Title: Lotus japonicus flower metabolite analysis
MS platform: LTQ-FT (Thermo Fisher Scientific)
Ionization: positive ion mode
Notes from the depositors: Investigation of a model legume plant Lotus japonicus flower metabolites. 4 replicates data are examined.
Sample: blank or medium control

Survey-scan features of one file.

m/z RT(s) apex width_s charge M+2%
240.181 1943 2.1e4 4 - -
432.281 1943 2.8e3 13 - -
294.259 1944 2.8e3 9 - -
324.205 1949 4.6e3 4 - -
294.259 1952 2.6e3 10 - -
432.280 1953 2.0e3 10 - -
271.188 1955 1.5e4 4 - -
327.202 1962 2.2e3 4 - -
240.181 1963 2.4e4 4 - -
324.206 1963 5.0e3 4 - -
432.278 1963 2.6e3 4 - -
266.228 1967 1.8e3 35 - -
432.282 1975 1.8e3 11 - -
207.158 1976 3.8e4 4 - -
564.359 1979 7.0e3 10 - -
592.391 1979 1.8e3 7 - -
300.203 1982 1.9e4 4 - -
294.259 1984 2.8e3 16 - -
271.187 1985 1.7e4 3 - -
271.189 1988 1.6e4 4 - -
285.210 1993 6.5e3 4 - -
283.174 1994 5.2e3 4 - -
345.230 1996 2.4e3 4 - -
240.182 1998 2.1e4 3 - -
280.248 2001 2.4e3 4 - -
416.285 2005 2.0e3 8 - -
294.259 2005 2.6e3 7 - -
324.206 2006 6.1e3 4 - -
224.186 2009 4.9e4 4 - -
240.180 2015 2.1e4 4 - -
416.287 2019 3.0e3 5 - -
324.208 2025 3.7e3 4 - -
207.159 2026 4.6e4 3 - -
294.259 2029 2.7e3 5 - -
285.212 2033 5.4e3 3 - -
432.282 2033 2.3e3 3 - -
322.295 2038 3.1e3 295 - -
294.259 2038 2.5e3 6 - -
608.386 2040 4.3e3 10 - -
240.180 2041 1.7e4 4 - -
